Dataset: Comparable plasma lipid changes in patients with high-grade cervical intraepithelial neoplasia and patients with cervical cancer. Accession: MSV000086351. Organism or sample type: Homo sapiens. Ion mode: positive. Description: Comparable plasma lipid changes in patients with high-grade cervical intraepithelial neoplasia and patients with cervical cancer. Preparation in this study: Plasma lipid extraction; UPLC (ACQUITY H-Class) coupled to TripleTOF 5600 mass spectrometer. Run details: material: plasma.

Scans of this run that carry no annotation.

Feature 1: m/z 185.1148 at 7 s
58.0738/54
84.0796/168
84.0822/277
157.1084/109
185.1126/999
185.1164/608

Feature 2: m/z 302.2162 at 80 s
129.1065/217
165.1622/337
189.1674/217
241.9855/217
285.1839/337
285.2006/217
285.2197/109
285.2364/109
285.2961/109
302.2140/999

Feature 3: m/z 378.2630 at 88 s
59.0598/252
173.1310/162
265.1874/162
325.2128/162
361.2095/81
378.2615/844
378.2670/999

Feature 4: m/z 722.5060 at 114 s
121.0723/45
660.7910/89
660.9472/89
705.4683/89
722.4983/589
722.5097/999

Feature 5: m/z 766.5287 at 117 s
104.1003/54
207.1388/54
650.9692/54
661.6616/54
662.1050/54
662.7232/109
662.7924/54
670.8958/54
673.3206/54
678.7906/54
683.8727/54
704.2665/54
766.5182/500
766.5339/999

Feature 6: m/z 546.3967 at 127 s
147.0769/70
529.3671/140
529.3735/217
546.3928/999
546.3994/859

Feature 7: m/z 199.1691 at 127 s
69.0710/223
98.9769/168
111.1141/223
111.1201/445
157.0963/168
157.9706/168
158.0061/277
158.0132/885
158.0185/500
199.1706/999

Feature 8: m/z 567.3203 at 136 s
219.2117/24
508.2531/48
545.3294/48
545.3459/74
567.3196/999
567.3263/805

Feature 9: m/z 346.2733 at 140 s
59.0623/54
89.1190/54
199.1703/54
200.9769/54
211.1454/54
220.1350/54
328.9978/109
329.0029/168
329.2464/109
346.2685/722
346.2764/999

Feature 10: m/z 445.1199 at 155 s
59.0609/392
59.0652/607
341.0168/392
429.0895/392
445.1198/999

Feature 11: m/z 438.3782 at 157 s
133.0845/178
239.1436/235
239.1501/350
378.2402/178
379.2356/115
421.3344/178
421.3402/293
421.3489/999
421.3576/821
421.3692/235
438.3823/936

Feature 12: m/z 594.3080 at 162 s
59.0644/21
592.4141/43
594.3035/999
594.3138/817
